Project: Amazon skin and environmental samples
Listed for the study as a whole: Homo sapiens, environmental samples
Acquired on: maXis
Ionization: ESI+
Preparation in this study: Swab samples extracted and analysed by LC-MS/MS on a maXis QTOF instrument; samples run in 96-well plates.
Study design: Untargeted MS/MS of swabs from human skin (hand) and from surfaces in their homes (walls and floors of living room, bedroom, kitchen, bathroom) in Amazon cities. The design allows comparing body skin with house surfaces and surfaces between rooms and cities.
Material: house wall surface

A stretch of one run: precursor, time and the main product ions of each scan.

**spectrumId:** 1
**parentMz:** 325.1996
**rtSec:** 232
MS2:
[291.194, 100%],[213.129, 70%],[107.048, 59%],[95.084, 58%],[133.103, 57%],
[289.145, 50%],[223.136, 48%],[309.216, 48%],[131.052, 47%],[323.193, 47%],
[99.046, 46%],[126.099, 46%],[209.117, 45%],[323.189, 43%],[179.102, 42%],
[191.105, 42%],[309.175, 41%],[308.196, 39%],[105.068, 38%],[143.067, 38%],
[289.181, 38%],[307.177, 38%],[205.124, 37%],[125.097, 36%],[189.128, 36%],
[111.080, 36%],[149.058, 36%],[183.099, 35%]
$$$$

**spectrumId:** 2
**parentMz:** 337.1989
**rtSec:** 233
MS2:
[337.199, 100%],[335.185, 60%],[317.113, 50%],[251.091, 28%],[155.106, 22%],
[127.111, 22%],[207.107, 20%],[241.156, 20%],[107.085, 18%],[291.040, 18%],
[133.100, 17%],[235.098, 17%],[181.089, 17%],[142.101, 17%],[244.090, 17%],
[284.166, 16%],[175.079, 16%],[176.029, 16%],[179.073, 16%],[260.104, 16%],
[258.183, 16%],[179.110, 15%],[292.160, 15%],[192.100, 15%],[207.141, 14%],
[91.074, 14%],[209.077, 14%],[321.172, 14%]
$$$$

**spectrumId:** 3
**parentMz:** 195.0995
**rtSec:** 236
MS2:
[195.098, 100%],[150.063, 45%],[174.090, 29%],[173.066, 25%],[132.052, 25%],
[110.108, 25%],[139.041, 24%],[163.042, 21%],[81.070, 20%],[96.046, 20%],
[177.054, 20%],[182.070, 20%],[171.092, 20%],[177.091, 20%],[127.005, 19%],
[177.136, 19%],[111.046, 17%],[143.089, 17%],[179.104, 16%],[97.099, 15%],
[121.096, 15%],[121.074, 14%],[122.106, 12%],[133.105, 11%],[150.992, 11%],
[137.089, 11%],[139.110, 10%],[179.216, 8%]
$$$$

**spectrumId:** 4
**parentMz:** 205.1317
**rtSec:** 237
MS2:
[205.129, 100%],[175.086, 43%],[178.120, 40%],[190.061, 35%],[183.107, 30%],
[175.044, 29%],[137.101, 27%],[195.151, 25%],[176.105, 24%],[136.048, 22%],
[179.126, 22%],[107.087, 21%],[149.096, 21%],[162.087, 20%],[202.108, 20%],
[160.113, 20%],[187.074, 20%],[181.081, 19%],[193.102, 19%],[91.053, 18%],
[127.112, 18%],[170.126, 18%],[105.066, 17%],[171.116, 17%],[177.126, 17%],
[166.077, 17%],[97.101, 17%],[109.063, 17%]
$$$$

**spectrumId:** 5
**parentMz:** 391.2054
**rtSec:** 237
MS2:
[389.251, 100%],[391.209, 94%],[245.141, 15%],[211.135, 13%],[389.190, 12%],
[135.119, 12%],[175.073, 12%],[373.194, 10%],[355.207, 10%],[189.105, 9%],
[199.095, 9%],[137.057, 9%],[213.115, 9%],[149.024, 9%],[99.042, 8%],
[227.125, 8%],[319.142, 8%],[357.245, 8%],[125.096, 8%],[217.089, 7%],
[175.096, 7%],[371.204, 7%],[247.122, 7%],[302.177, 7%],[375.161, 7%],
[187.101, 7%],[131.083, 6%],[101.068, 6%]
$$$$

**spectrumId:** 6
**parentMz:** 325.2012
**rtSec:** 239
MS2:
[325.200, 100%],[309.165, 77%],[306.208, 75%],[109.069, 67%],[291.198, 60%],
[209.116, 59%],[125.096, 55%],[167.072, 52%],[289.180, 51%],[291.162, 51%],
[323.211, 51%],[285.279, 50%],[185.118, 49%],[120.080, 48%],[107.086, 48%],
[307.249, 47%],[280.195, 46%],[137.101, 44%],[153.090, 44%],[306.166, 44%],
[307.185, 44%],[309.209, 43%],[163.113, 42%],[112.086, 42%],[171.108, 42%],
[99.076, 41%],[183.109, 41%],[219.134, 41%]
$$$$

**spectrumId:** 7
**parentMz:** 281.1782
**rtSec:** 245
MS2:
[281.178, 100%],[263.165, 80%],[245.153, 67%],[155.106, 58%],[247.132, 56%],
[99.043, 55%],[177.088, 48%],[246.155, 48%],[147.083, 46%],[127.109, 46%],
[211.077, 44%],[195.100, 43%],[221.152, 41%],[265.145, 41%],[149.026, 38%],
[183.115, 37%],[113.092, 36%],[165.127, 36%],[193.170, 35%],[97.107, 35%],
[153.093, 34%],[249.113, 34%],[95.049, 34%],[135.120, 34%],[205.125, 34%],
[217.127, 33%],[189.168, 32%],[143.088, 32%]
$$$$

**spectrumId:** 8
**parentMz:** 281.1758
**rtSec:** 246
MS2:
[127.112, 100%],[263.165, 99%],[121.101, 85%],[107.053, 77%],[211.074, 67%],
[107.084, 67%],[245.108, 65%],[93.069, 61%],[265.141, 61%],[155.109, 59%],
[161.135, 59%],[149.025, 58%],[131.086, 56%],[265.197, 56%],[245.155, 55%],
[262.182, 54%],[135.114, 53%],[149.098, 53%],[152.113, 52%],[195.099, 52%],
[151.112, 49%],[123.079, 48%],[222.156, 48%],[165.093, 46%],[121.068, 44%],
[257.156, 44%],[183.084, 43%],[265.161, 43%]
$$$$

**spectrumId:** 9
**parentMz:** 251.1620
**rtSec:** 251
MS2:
[251.161, 100%],[123.119, 13%],[230.108, 12%],[228.146, 11%],[189.130, 11%],
[224.208, 11%],[191.140, 11%],[218.159, 9%],[219.073, 9%],[225.201, 9%],
[223.165, 9%],[233.118, 9%],[91.055, 9%],[205.089, 9%],[141.078, 9%],
[111.081, 9%],[179.134, 8%],[121.099, 8%],[163.111, 8%],[204.031, 8%],
[215.070, 8%],[109.061, 8%],[174.140, 8%],[222.153, 8%],[235.178, 8%],
[122.060, 8%],[165.092, 8%],[180.066, 8%]
$$$$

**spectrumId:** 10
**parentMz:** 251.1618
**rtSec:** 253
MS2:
[251.163, 100%],[189.157, 12%],[123.123, 12%],[123.079, 11%],[207.110, 10%],
[94.065, 9%],[171.121, 9%],[127.065, 9%],[176.050, 8%],[129.056, 8%],
[192.116, 8%],[149.134, 8%],[235.178, 8%],[151.097, 8%],[235.134, 8%],
[121.067, 7%],[217.125, 7%],[147.078, 7%],[109.063, 7%],[181.100, 7%],
[131.083, 7%],[139.074, 7%],[180.130, 7%],[232.100, 7%],[173.098, 7%],
[174.069, 6%],[136.115, 6%],[167.142, 6%]
$$$$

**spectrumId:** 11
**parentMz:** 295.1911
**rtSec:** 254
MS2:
[295.188, 100%],[95.050, 69%],[149.132, 59%],[199.145, 45%],[135.082, 44%],
[203.141, 41%],[233.151, 41%],[293.174, 41%],[111.078, 39%],[202.107, 38%],
[123.115, 37%],[102.092, 36%],[123.083, 36%],[209.120, 35%],[215.179, 35%],
[209.160, 32%],[189.092, 31%],[270.167, 30%],[277.184, 30%],[105.070, 30%],
[161.134, 30%],[195.140, 30%],[235.114, 30%],[147.046, 28%],[125.095, 28%],
[210.127, 28%],[81.070, 27%],[119.088, 27%]
$$$$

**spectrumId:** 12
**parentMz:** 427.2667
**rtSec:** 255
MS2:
[427.266, 100%],[425.210, 55%],[91.059, 37%],[409.216, 37%],[125.060, 35%],
[233.170, 34%],[99.043, 34%],[425.302, 32%],[425.242, 32%],[391.247, 30%],
[410.261, 28%],[225.147, 28%],[409.273, 27%],[413.254, 26%],[285.192, 25%],
[123.080, 25%],[107.087, 25%],[297.184, 25%],[411.237, 24%],[173.108, 24%],
[169.119, 24%],[321.130, 23%],[183.100, 23%],[151.077, 22%],[351.231, 21%],
[133.099, 20%],[121.076, 20%],[159.124, 19%]
$$$$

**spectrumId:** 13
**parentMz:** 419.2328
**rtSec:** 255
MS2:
[419.239, 100%],[401.217, 97%],[245.139, 59%],[402.220, 56%],[227.127, 44%],
[231.123, 42%],[125.095, 38%],[213.111, 29%],[189.112, 24%],[403.218, 24%],
[383.203, 22%],[157.085, 21%],[167.070, 21%],[175.095, 21%],[171.102, 19%],
[169.085, 18%],[137.060, 15%],[383.263, 14%],[178.071, 14%],[211.129, 14%],
[251.130, 14%],[335.185, 14%],[399.247, 13%],[417.233, 13%],[402.487, 13%],
[302.139, 13%],[277.093, 12%],[263.165, 12%]
$$$$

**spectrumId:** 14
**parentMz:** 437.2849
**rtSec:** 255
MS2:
[437.286, 100%],[435.271, 54%],[435.237, 39%],[417.244, 17%],[217.142, 12%],
[420.250, 11%],[123.081, 9%],[107.084, 9%],[141.089, 9%],[93.069, 8%],
[251.126, 8%],[213.124, 8%],[245.133, 8%],[419.264, 8%],[183.100, 7%],
[379.214, 7%],[275.151, 7%],[265.134, 6%],[420.286, 6%],[235.175, 6%],
[128.058, 6%],[435.176, 6%],[257.134, 6%],[395.712, 6%],[377.166, 6%],
[136.094, 6%],[149.059, 6%],[428.252, 6%]
$$$$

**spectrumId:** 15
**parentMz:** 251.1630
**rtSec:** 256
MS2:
[251.161, 100%],[217.160, 42%],[235.166, 35%],[184.139, 32%],[166.136, 28%],
[212.167, 28%],[241.114, 27%],[113.060, 26%],[234.155, 25%],[131.042, 25%],
[160.086, 25%],[216.103, 25%],[225.076, 25%],[232.142, 25%],[97.099, 24%],
[125.060, 24%],[171.120, 24%],[188.161, 24%],[128.004, 23%],[127.115, 22%],
[193.157, 22%],[147.117, 22%],[221.076, 22%],[108.089, 22%],[153.103, 22%],
[161.131, 22%],[174.101, 22%],[151.073, 21%]
$$$$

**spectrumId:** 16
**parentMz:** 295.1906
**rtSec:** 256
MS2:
[95.086, 100%],[277.214, 96%],[277.181, 88%],[202.106, 84%],[295.193, 69%],
[165.092, 65%],[233.153, 64%],[293.169, 56%],[279.191, 54%],[99.081, 51%],
[143.098, 50%],[183.149, 50%],[107.086, 49%],[139.110, 47%],[259.168, 45%],
[153.083, 44%],[133.101, 44%],[232.100, 44%],[109.100, 43%],[137.096, 43%],
[156.106, 43%],[200.022, 43%],[293.204, 43%],[277.146, 41%],[123.120, 40%],
[159.122, 40%],[180.096, 39%],[261.108, 39%]
$$$$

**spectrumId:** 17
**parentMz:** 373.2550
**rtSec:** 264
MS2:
[373.256, 100%],[371.239, 15%],[167.109, 7%],[211.133, 6%],[335.222, 6%],
[167.067, 5%],[335.247, 5%],[356.212, 5%],[149.059, 5%],[199.188, 5%],
[339.221, 5%],[228.140, 4%],[276.195, 4%],[355.243, 4%],[121.103, 4%],
[171.112, 4%],[273.057, 4%],[353.193, 4%],[183.100, 4%],[149.025, 4%],
[247.130, 4%],[355.175, 4%],[155.144, 4%],[195.132, 4%],[197.142, 4%],
[153.133, 4%],[334.160, 3%],[222.159, 3%]
$$$$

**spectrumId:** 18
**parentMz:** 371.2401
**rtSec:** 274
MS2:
[371.240, 100%],[245.134, 21%],[141.092, 18%],[125.095, 17%],[317.248, 16%],
[111.080, 16%],[109.100, 14%],[181.083, 13%],[217.192, 13%],[191.107, 13%],
[275.201, 12%],[183.099, 12%],[215.186, 12%],[95.090, 11%],[101.062, 11%],
[184.136, 11%],[83.048, 11%],[131.090, 11%],[193.171, 10%],[266.251, 10%],
[211.171, 10%],[196.074, 10%],[313.203, 10%],[353.236, 10%],[241.192, 9%],
[143.044, 9%],[169.111, 9%],[290.160, 9%]
$$$$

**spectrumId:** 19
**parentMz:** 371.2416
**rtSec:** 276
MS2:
[371.240, 100%],[369.222, 14%],[109.100, 14%],[149.094, 11%],[184.075, 11%],
[353.232, 10%],[335.183, 9%],[351.216, 9%],[333.210, 8%],[233.195, 8%],
[269.194, 8%],[369.247, 8%],[369.260, 8%],[257.191, 7%],[279.151, 7%],
[312.233, 7%],[161.104, 7%],[213.106, 7%],[306.088, 7%],[329.261, 7%],
[351.156, 7%],[127.077, 7%],[353.262, 7%],[285.186, 7%],[327.082, 7%],
[167.103, 6%],[95.089, 6%],[135.123, 6%]
$$$$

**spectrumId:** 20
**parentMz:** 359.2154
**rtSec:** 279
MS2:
[341.208, 100%],[95.086, 70%],[111.046, 59%],[357.221, 58%],[107.087, 58%],
[129.055, 52%],[189.114, 50%],[183.136, 47%],[357.259, 46%],[128.068, 42%],
[314.232, 41%],[101.063, 40%],[99.082, 40%],[263.182, 38%],[193.089, 38%],
[343.201, 38%],[298.203, 37%],[180.151, 34%],[299.216, 34%],[167.119, 33%],
[178.135, 33%],[98.065, 32%],[197.156, 31%],[208.109, 31%],[277.179, 31%],
[122.111, 31%],[171.096, 30%],[181.119, 30%]
$$$$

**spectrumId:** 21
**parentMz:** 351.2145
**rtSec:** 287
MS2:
[351.214, 100%],[349.198, 39%],[133.088, 20%],[182.118, 13%],[125.092, 12%],
[317.175, 12%],[235.129, 11%],[217.130, 11%],[333.166, 11%],[335.277, 11%],
[145.101, 11%],[202.113, 11%],[173.121, 10%],[335.223, 10%],[179.113, 10%],
[123.121, 10%],[178.086, 10%],[214.793, 10%],[286.180, 10%],[173.064, 9%],
[196.127, 9%],[308.259, 9%],[333.297, 9%],[111.075, 9%],[315.183, 9%],
[93.067, 9%],[121.104, 9%],[334.192, 9%]
$$$$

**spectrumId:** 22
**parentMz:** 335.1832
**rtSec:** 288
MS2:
[335.184, 100%],[299.181, 14%],[300.192, 11%],[333.203, 10%],[129.054, 9%],
[163.108, 8%],[101.061, 8%],[125.093, 8%],[235.204, 7%],[153.152, 7%],
[135.083, 7%],[185.014, 7%],[287.143, 7%],[141.093, 6%],[269.191, 6%],
[211.074, 6%],[290.183, 6%],[177.165, 6%],[230.120, 6%],[235.086, 6%],
[262.160, 6%],[133.088, 6%],[185.089, 6%],[263.197, 6%],[281.186, 6%],
[317.137, 6%],[91.053, 6%],[318.134, 6%]
$$$$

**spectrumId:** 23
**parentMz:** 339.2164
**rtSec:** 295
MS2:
[323.168, 100%],[303.198, 77%],[339.216, 68%],[337.199, 54%],[305.248, 53%],
[119.088, 50%],[161.091, 47%],[109.067, 45%],[123.114, 42%],[107.048, 41%],
[159.116, 38%],[321.203, 36%],[322.203, 36%],[330.669, 36%],[321.248, 34%],
[191.138, 33%],[258.206, 33%],[305.172, 32%],[285.183, 31%],[322.153, 31%],
[240.234, 30%],[304.244, 30%],[143.086, 30%],[283.171, 30%],[285.139, 30%],
[298.158, 30%],[211.126, 29%],[133.071, 29%]
$$$$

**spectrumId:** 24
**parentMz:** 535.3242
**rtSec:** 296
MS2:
[535.323, 100%],[533.306, 35%],[419.236, 18%],[227.130, 15%],[309.172, 11%],
[125.093, 10%],[393.222, 10%],[477.282, 10%],[369.229, 9%],[387.237, 9%],
[347.185, 9%],[532.292, 9%],[501.260, 9%],[151.111, 9%],[185.083, 9%],
[373.184, 8%],[532.184, 8%],[478.281, 8%],[104.105, 8%],[173.116, 8%],
[433.263, 8%],[277.139, 8%],[303.166, 8%],[497.275, 8%],[228.128, 7%],
[480.282, 7%],[417.177, 7%],[282.185, 7%]
$$$$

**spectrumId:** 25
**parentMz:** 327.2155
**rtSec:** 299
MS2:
[327.213, 100%],[309.196, 36%],[307.196, 34%],[161.094, 26%],[183.117, 26%],
[137.058, 25%],[247.202, 24%],[123.120, 19%],[108.056, 19%],[87.048, 18%],
[293.211, 18%],[167.072, 18%],[155.109, 18%],[282.218, 18%],[308.196, 18%],
[141.096, 18%],[141.129, 17%],[245.072, 17%],[253.182, 17%],[171.114, 17%],
[173.124, 17%],[308.129, 17%],[161.139, 16%],[263.202, 16%],[273.186, 16%],
[325.214, 16%],[185.030, 16%],[199.157, 16%]
$$$$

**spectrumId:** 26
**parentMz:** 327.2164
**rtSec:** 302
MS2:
[291.196, 100%],[309.207, 68%],[327.213, 61%],[273.184, 43%],[121.101, 29%],
[263.200, 28%],[310.214, 24%],[292.199, 24%],[245.190, 22%],[125.096, 20%],
[131.085, 17%],[307.191, 16%],[325.192, 16%],[255.172, 16%],[308.202, 15%],
[93.068, 15%],[135.115, 15%],[210.151, 14%],[293.212, 14%],[123.078, 13%],
[290.183, 13%],[107.084, 12%],[177.130, 12%],[99.079, 12%],[127.115, 11%],
[111.080, 11%],[101.024, 11%],[161.133, 11%]
$$$$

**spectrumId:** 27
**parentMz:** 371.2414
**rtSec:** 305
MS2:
[371.241, 100%],[353.233, 71%],[353.273, 40%],[369.296, 31%],[209.113, 28%],
[137.095, 27%],[125.098, 24%],[127.109, 24%],[217.156, 23%],[291.201, 23%],
[351.243, 22%],[259.171, 22%],[321.208, 21%],[314.274, 21%],[209.091, 20%],
[243.208, 20%],[354.238, 20%],[242.112, 19%],[355.071, 19%],[154.128, 18%],
[143.103, 18%],[247.130, 18%],[233.143, 17%],[175.054, 17%],[182.123, 17%],
[244.111, 17%],[281.184, 17%],[197.144, 16%]
$$$$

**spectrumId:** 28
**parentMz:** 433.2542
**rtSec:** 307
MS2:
[433.256, 100%],[431.244, 18%],[227.126, 11%],[335.180, 9%],[107.084, 9%],
[318.153, 9%],[189.114, 9%],[245.136, 9%],[413.245, 8%],[125.098, 8%],
[157.082, 8%],[145.100, 8%],[415.232, 8%],[191.131, 7%],[128.080, 6%],
[184.074, 6%],[230.123, 6%],[325.172, 6%],[373.197, 6%],[299.185, 6%],
[396.230, 6%],[399.190, 6%],[149.133, 6%],[277.217, 6%],[90.060, 6%],
[215.134, 6%],[233.120, 6%],[262.111, 6%]
$$$$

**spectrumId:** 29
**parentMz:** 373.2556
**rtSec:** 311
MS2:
[373.257, 100%],[185.121, 18%],[371.235, 16%],[189.116, 15%],[133.102, 14%],
[353.231, 12%],[337.235, 11%],[371.200, 11%],[323.179, 11%],[293.207, 10%],
[121.109, 10%],[283.125, 10%],[193.085, 9%],[357.289, 9%],[358.199, 9%],
[135.083, 9%],[169.124, 9%],[134.094, 9%],[371.276, 9%],[281.221, 9%],
[172.095, 8%],[215.138, 8%],[237.114, 8%],[285.136, 8%],[211.109, 8%],
[326.234, 8%],[339.263, 8%],[199.141, 8%]
$$$$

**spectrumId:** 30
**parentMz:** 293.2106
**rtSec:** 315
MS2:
[277.217, 100%],[151.112, 99%],[275.197, 90%],[293.208, 87%],[149.024, 61%],
[239.196, 55%],[163.113, 54%],[259.206, 53%],[240.204, 52%],[177.164, 50%],
[257.197, 49%],[159.125, 48%],[275.165, 48%],[179.147, 47%],[128.071, 45%],
[101.060, 43%],[230.202, 42%],[111.081, 42%],[277.132, 41%],[177.136, 40%],
[95.087, 39%],[159.101, 39%],[221.079, 38%],[263.123, 38%],[123.121, 37%],
[156.082, 37%],[205.166, 37%],[127.112, 36%]
$$$$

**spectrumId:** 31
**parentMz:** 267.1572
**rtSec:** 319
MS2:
[267.157, 100%],[109.067, 18%],[149.132, 17%],[221.129, 14%],[251.163, 14%],
[233.188, 13%],[249.145, 13%],[249.181, 13%],[109.100, 13%],[125.059, 13%],
[153.142, 11%],[189.160, 11%],[231.141, 11%],[215.177, 10%],[193.140, 10%],
[249.201, 10%],[251.211, 10%],[110.106, 10%],[226.148, 9%],[251.193, 9%],
[252.162, 9%],[127.078, 9%],[186.105, 9%],[210.053, 9%],[224.110, 9%],
[255.120, 9%],[93.069, 9%],[173.132, 9%]
$$$$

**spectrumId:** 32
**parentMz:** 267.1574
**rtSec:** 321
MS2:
[267.157, 100%],[251.198, 38%],[141.127, 27%],[139.073, 21%],[251.164, 18%],
[95.047, 18%],[223.138, 14%],[250.149, 14%],[135.082, 13%],[109.102, 12%],
[209.097, 12%],[248.307, 12%],[191.145, 11%],[186.115, 11%],[111.082, 11%],
[129.052, 11%],[151.073, 11%],[161.099, 11%],[221.185, 11%],[95.082, 10%],
[113.065, 10%],[141.093, 10%],[235.117, 10%],[249.151, 10%],[159.111, 10%],
[232.123, 10%],[155.082, 10%],[183.077, 10%]
$$$$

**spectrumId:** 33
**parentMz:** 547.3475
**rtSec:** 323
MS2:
[547.353, 100%],[545.344, 83%],[171.103, 75%],[511.328, 71%],[317.133, 71%],
[285.202, 68%],[387.240, 59%],[125.096, 47%],[529.301, 46%],[293.212, 45%],
[405.244, 44%],[217.143, 42%],[209.152, 39%],[233.152, 37%],[509.311, 35%],
[509.348, 35%],[530.339, 33%],[369.228, 33%],[189.116, 32%],[473.236, 31%],
[371.242, 30%],[241.166, 30%],[527.357, 30%],[512.317, 30%],[465.259, 29%],
[143.106, 28%],[245.106, 28%],[360.239, 28%]
$$$$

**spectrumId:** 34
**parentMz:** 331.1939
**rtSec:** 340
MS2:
[331.193, 100%],[313.181, 40%],[91.053, 30%],[159.011, 26%],[329.265, 20%],
[269.188, 20%],[133.097, 19%],[329.235, 19%],[151.095, 18%],[175.110, 17%],
[297.247, 16%],[153.130, 14%],[83.087, 14%],[142.134, 14%],[148.124, 14%],
[123.121, 13%],[109.104, 13%],[228.097, 13%],[175.152, 13%],[298.254, 13%],
[123.080, 13%],[314.186, 12%],[159.097, 12%],[109.065, 12%],[194.109, 12%],
[277.222, 12%],[137.096, 12%],[296.262, 12%]
$$$$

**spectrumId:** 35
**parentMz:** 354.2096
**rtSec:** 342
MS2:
[313.182, 100%],[331.195, 57%],[314.186, 17%],[91.054, 13%],[301.215, 10%],
[171.012, 8%],[99.047, 7%],[333.186, 7%],[315.189, 7%],[332.199, 7%],
[319.223, 7%],[105.071, 7%],[145.100, 6%],[256.191, 6%],[193.117, 5%],
[335.224, 5%],[179.112, 5%],[185.028, 5%],[155.102, 5%],[277.217, 5%],
[271.131, 5%],[151.112, 5%],[121.105, 5%],[289.215, 4%],[295.175, 4%],
[337.237, 4%],[93.071, 4%],[121.066, 4%]
$$$$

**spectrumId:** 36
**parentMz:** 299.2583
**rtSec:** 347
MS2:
[299.256, 100%],[263.237, 57%],[95.085, 44%],[141.129, 43%],[256.183, 43%],
[97.101, 43%],[113.096, 37%],[83.085, 36%],[111.121, 33%],[221.221, 33%],
[153.127, 31%],[279.229, 31%],[121.100, 30%],[139.112, 29%],[143.102, 28%],
[125.131, 28%],[99.048, 27%],[133.102, 27%],[107.086, 25%],[140.110, 25%],
[161.129, 24%],[281.248, 24%],[98.103, 23%],[253.249, 22%],[282.246, 22%],
[139.147, 21%],[245.228, 21%],[145.096, 19%]
$$$$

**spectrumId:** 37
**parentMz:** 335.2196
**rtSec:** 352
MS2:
[335.220, 100%],[299.255, 13%],[133.084, 11%],[165.074, 10%],[317.209, 8%],
[89.060, 7%],[231.177, 7%],[107.050, 7%],[278.063, 7%],[151.102, 7%],
[90.063, 7%],[155.085, 7%],[301.269, 7%],[177.125, 6%],[179.147, 6%],
[221.110, 6%],[184.076, 6%],[144.113, 6%],[247.177, 6%],[319.230, 6%],
[123.114, 6%],[249.119, 6%],[259.160, 6%],[95.051, 6%],[99.045, 6%],
[125.094, 6%],[161.124, 6%],[155.102, 6%]
$$$$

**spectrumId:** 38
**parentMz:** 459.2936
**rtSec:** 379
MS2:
[459.293, 100%],[401.283, 12%],[442.334, 10%],[441.326, 8%],[402.296, 8%],
[456.362, 8%],[123.119, 7%],[441.366, 7%],[439.315, 7%],[95.088, 7%],
[143.074, 6%],[457.327, 6%],[245.152, 6%],[141.093, 6%],[233.194, 6%],
[177.097, 6%],[213.130, 6%],[340.712, 6%],[456.207, 5%],[377.323, 5%],
[233.222, 5%],[361.242, 5%],[452.210, 5%],[189.166, 5%],[191.174, 5%],
[339.274, 5%],[285.188, 5%],[414.300, 4%]
$$$$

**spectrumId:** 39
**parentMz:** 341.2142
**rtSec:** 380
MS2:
[341.216, 100%],[91.054, 56%],[171.010, 55%],[185.026, 28%],[133.101, 28%],
[163.146, 28%],[339.334, 28%],[321.237, 27%],[167.106, 26%],[197.150, 26%],
[307.259, 25%],[159.010, 25%],[325.240, 25%],[298.276, 24%],[245.224, 22%],
[323.258, 22%],[99.050, 22%],[97.105, 22%],[123.114, 22%],[155.107, 20%],
[230.192, 20%],[246.234, 18%],[175.151, 18%],[155.150, 18%],[225.147, 18%],
[137.056, 17%],[263.238, 17%],[210.119, 17%]
$$$$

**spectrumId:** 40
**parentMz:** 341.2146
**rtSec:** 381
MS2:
[341.214, 100%],[325.271, 32%],[91.055, 29%],[149.132, 28%],[121.103, 25%],
[324.260, 24%],[85.101, 23%],[171.014, 22%],[281.245, 21%],[339.342, 21%],
[95.055, 21%],[322.275, 21%],[263.238, 20%],[93.071, 19%],[331.196, 19%],
[151.022, 18%],[325.233, 18%],[303.229, 18%],[160.028, 17%],[283.232, 17%],
[137.096, 16%],[173.121, 16%],[186.033, 16%],[133.103, 15%],[321.276, 15%],
[97.099, 15%],[193.154, 15%],[270.108, 15%]
$$$$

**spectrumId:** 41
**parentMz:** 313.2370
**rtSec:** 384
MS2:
[313.234, 100%],[155.105, 61%],[113.060, 54%],[295.225, 53%],[297.247, 47%],
[231.210, 35%],[269.247, 30%],[95.085, 28%],[311.220, 28%],[131.069, 26%],
[109.100, 26%],[286.685, 26%],[97.066, 22%],[237.225, 22%],[135.079, 22%],
[278.222, 22%],[277.219, 21%],[83.084, 21%],[182.097, 21%],[294.248, 21%],
[255.056, 21%],[95.052, 20%],[107.088, 20%],[297.160, 20%],[91.055, 20%],
[141.126, 20%],[211.137, 20%],[165.125, 19%]
$$$$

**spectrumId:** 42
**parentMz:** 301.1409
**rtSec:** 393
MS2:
[301.141, 100%],[266.247, 14%],[284.258, 12%],[299.351, 8%],[109.100, 6%],
[267.235, 6%],[219.214, 5%],[97.103, 4%],[239.239, 4%],[249.226, 4%],
[228.155, 4%],[123.082, 4%],[95.087, 4%],[121.018, 3%],[133.101, 3%],
[221.231, 3%],[245.226, 3%],[277.155, 3%],[225.079, 3%],[299.172, 3%],
[81.074, 3%],[122.101, 3%],[157.141, 3%],[257.250, 3%],[173.064, 3%],
[125.130, 3%],[137.091, 3%],[297.115, 3%]
$$$$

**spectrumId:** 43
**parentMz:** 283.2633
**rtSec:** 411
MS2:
[265.250, 100%],[247.241, 86%],[139.113, 66%],[221.225, 64%],[283.266, 63%],
[129.090, 54%],[153.128, 52%],[127.146, 51%],[249.216, 51%],[167.146, 50%],
[149.134, 48%],[107.087, 47%],[177.167, 47%],[266.255, 45%],[85.101, 44%],
[125.100, 44%],[196.183, 43%],[97.103, 40%],[181.159, 40%],[115.075, 39%],
[209.187, 39%],[85.067, 38%],[185.153, 37%],[111.083, 36%],[109.102, 35%],
[223.257, 34%],[181.194, 34%],[165.169, 33%]
$$$$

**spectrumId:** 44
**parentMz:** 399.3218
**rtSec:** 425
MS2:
[192.186, 100%],[95.085, 86%],[191.180, 71%],[207.141, 64%],[195.136, 57%],
[217.196, 54%],[109.100, 54%],[177.167, 53%],[123.118, 53%],[203.178, 51%],
[137.135, 50%],[381.315, 50%],[97.105, 49%],[201.165, 48%],[191.137, 46%],
[147.119, 44%],[149.134, 44%],[187.153, 40%],[189.164, 38%],[209.152, 38%],
[397.293, 35%],[337.270, 35%],[299.167, 34%],[191.063, 33%],[397.335, 33%],
[93.072, 33%],[177.128, 32%],[339.268, 32%]
$$$$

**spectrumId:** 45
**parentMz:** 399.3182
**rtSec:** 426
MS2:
[135.115, 100%],[195.136, 100%],[397.286, 97%],[101.060, 88%],[121.100, 78%],
[271.225, 78%],[191.180, 78%],[111.114, 72%],[179.110, 70%],[203.182, 66%],
[95.085, 66%],[363.317, 66%],[147.119, 63%],[362.306, 58%],[397.328, 57%],
[163.150, 56%],[177.125, 56%],[299.160, 55%],[380.320, 54%],[193.121, 50%],
[381.311, 49%],[383.332, 49%],[135.082, 47%],[217.193, 47%],[271.174, 47%],
[277.278, 45%],[381.152, 45%],[165.125, 44%]
$$$$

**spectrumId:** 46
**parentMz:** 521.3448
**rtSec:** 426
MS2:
[521.344, 100%],[519.324, 9%],[518.383, 7%],[505.359, 7%],[481.348, 7%],
[518.346, 7%],[519.370, 6%],[381.190, 6%],[500.361, 6%],[241.099, 5%],
[261.215, 5%],[101.098, 5%],[243.117, 5%],[219.109, 5%],[386.363, 5%],
[81.069, 5%],[130.086, 5%],[297.184, 5%],[221.157, 5%],[371.272, 5%],
[234.234, 4%],[519.412, 4%],[176.074, 4%],[312.282, 4%],[380.160, 4%],
[191.104, 4%],[262.111, 4%],[119.067, 4%]
$$$$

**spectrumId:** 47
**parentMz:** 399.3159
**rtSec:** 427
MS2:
[399.310, 100%],[195.139, 12%],[381.344, 9%],[107.084, 8%],[191.180, 7%],
[397.375, 7%],[97.101, 7%],[147.120, 7%],[161.132, 7%],[192.186, 7%],
[189.163, 7%],[397.233, 6%],[397.421, 6%],[121.107, 5%],[139.117, 5%],
[177.125, 5%],[389.229, 5%],[382.286, 5%],[235.230, 5%],[263.255, 5%],
[110.101, 5%],[79.055, 5%],[196.151, 5%],[381.308, 5%],[99.115, 5%],
[135.116, 5%],[175.143, 5%],[215.172, 5%]
$$$$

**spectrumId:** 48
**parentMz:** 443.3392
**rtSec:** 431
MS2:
[443.338, 100%],[441.327, 13%],[121.103, 10%],[425.329, 10%],[299.256, 9%],
[220.170, 9%],[229.162, 9%],[239.153, 8%],[427.316, 8%],[123.116, 8%],
[409.345, 8%],[95.087, 7%],[285.224, 7%],[409.309, 7%],[147.120, 7%],
[189.118, 7%],[287.190, 7%],[217.196, 7%],[191.178, 6%],[441.272, 6%],
[360.252, 6%],[381.309, 6%],[135.117, 6%],[159.116, 6%],[381.358, 5%],
[235.143, 5%],[423.330, 5%],[407.325, 5%]
$$$$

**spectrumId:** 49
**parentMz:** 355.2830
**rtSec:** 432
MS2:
[355.281, 100%],[263.238, 20%],[100.078, 14%],[331.305, 12%],[109.102, 12%],
[337.271, 11%],[339.287, 11%],[139.110, 9%],[211.216, 9%],[245.223, 9%],
[273.161, 8%],[107.087, 8%],[121.100, 8%],[338.275, 8%],[99.060, 8%],
[97.093, 8%],[175.149, 8%],[159.081, 8%],[117.056, 7%],[211.169, 7%],
[335.214, 7%],[344.250, 7%],[163.116, 7%],[223.206, 7%],[139.157, 7%],
[199.103, 7%],[295.230, 7%],[108.075, 7%]
$$$$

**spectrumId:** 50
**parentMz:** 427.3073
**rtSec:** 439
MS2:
[427.306, 100%],[282.275, 22%],[425.335, 19%],[408.349, 16%],[411.359, 16%],
[425.292, 16%],[326.264, 15%],[269.207, 15%],[267.178, 15%],[95.085, 14%],
[109.100, 14%],[121.067, 14%],[175.150, 13%],[125.096, 13%],[313.238, 13%],
[93.071, 12%],[425.457, 12%],[173.092, 11%],[242.202, 11%],[411.257, 11%],
[368.360, 11%],[410.311, 11%],[155.085, 10%],[263.252, 10%],[409.311, 10%],
[142.132, 10%],[268.179, 10%],[149.130, 10%]
$$$$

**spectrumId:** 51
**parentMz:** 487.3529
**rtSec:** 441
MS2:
[487.358, 100%],[469.333, 18%],[468.404, 18%],[485.337, 15%],[200.162, 10%],
[470.332, 9%],[231.172, 9%],[439.333, 8%],[484.348, 8%],[151.112, 7%],
[269.184, 7%],[455.330, 7%],[449.357, 7%],[260.148, 7%],[467.325, 7%],
[485.383, 6%],[411.319, 6%],[315.169, 6%],[123.120, 6%],[418.232, 6%],
[167.000, 6%],[305.208, 5%],[181.120, 5%],[216.179, 5%],[369.265, 5%],
[411.365, 5%],[423.328, 5%],[146.074, 5%]
$$$$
